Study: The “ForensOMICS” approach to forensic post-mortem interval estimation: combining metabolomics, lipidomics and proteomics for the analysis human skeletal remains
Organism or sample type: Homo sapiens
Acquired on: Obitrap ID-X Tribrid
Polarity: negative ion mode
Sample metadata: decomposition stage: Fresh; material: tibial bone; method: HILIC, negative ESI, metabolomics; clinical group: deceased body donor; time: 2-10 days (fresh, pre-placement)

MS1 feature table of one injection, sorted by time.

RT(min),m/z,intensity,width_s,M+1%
13.11,981.674,5.3e4,23,-
13.13,979.672,1.1e5,46,-
13.13,1070.729,3.4e4,24,-
13.13,947.649,3.2e4,7,-
13.15,755.544,4.9e4,19,-
13.16,753.545,8.7e4,20,-
13.16,1051.797,4.1e4,13,-
13.16,989.696,3.7e4,10,-
13.16,832.564,3.5e4,13,-
13.16,958.876,3.1e4,7,-
13.17,977.757,1.5e5,17,-
13.17,979.758,9.5e4,17,-
13.17,936.696,6.5e4,17,66
13.17,797.591,6.3e4,18,-
13.17,874.611,4.6e4,18,39
13.17,466.300,3.9e4,16,-
13.17,766.575,3.8e4,6,-
13.17,1094.844,3.7e4,17,49
13.19,980.674,8.1e4,43,-
13.19,1091.843,6.4e4,16,-
13.19,988.695,5.6e4,16,-
13.19,441.279,4.3e4,18,-
13.19,440.284,3.6e4,13,-
13.20,795.591,1.1e5,20,56
13.20,409.289,5.0e4,19,-
13.20,1093.844,5.0e4,15,-
13.20,825.584,4.9e4,16,64
13.21,1049.797,5.9e4,16,69
13.21,509.350,3.7e4,13,-
13.22,483.326,1.1e5,19,33
13.22,681.505,3.4e4,20,-
13.23,978.760,1.1e5,17,-
13.23,987.693,7.5e4,17,-
13.23,1092.846,5.0e4,11,-
13.23,980.760,4.9e4,17,56
13.23,1069.730,3.4e4,46,-
13.23,798.592,3.3e4,19,-
13.23,1110.856,3.0e4,17,-
13.24,439.282,9.8e4,19,-
13.24,873.607,7.7e4,18,-
13.24,831.560,6.1e4,20,-
13.50,873.699,3.3e4,29,-
13.54,913.677,4.3e4,24,-
13.55,937.699,4.6e4,26,57
13.57,1077.834,6.0e4,41,-
13.58,923.709,6.2e4,51,-
13.59,989.695,4.1e4,16,45
13.62,936.696,6.3e4,22,-
13.62,911.677,1.6e5,24,-
13.64,1067.807,3.3e4,15,-
13.68,912.678,9.6e4,25,-
13.69,727.387,3.5e4,4,-
13.69,1079.839,3.3e4,6,-
13.70,987.692,9.1e4,15,78
13.71,958.715,3.3e4,24,-
13.78,990.791,3.9e4,54,-
13.88,1078.837,5.0e4,44,-
13.88,1056.776,3.6e4,22,-
13.91,989.789,1.0e5,59,-
13.98,981.759,3.3e4,55,-
14.02,490.820,3.2e4,22,-
14.06,1055.774,4.2e4,37,-
14.18,1121.884,4.6e4,75,-
14.21,894.650,3.0e4,21,-
14.22,1110.856,3.8e4,50,-
14.32,1109.853,4.5e4,66,-
14.49,1120.883,8.5e4,69,-
14.49,1111.854,3.5e4,61,-
14.52,1119.880,9.1e4,79,-
14.60,808.623,3.3e4,4,-
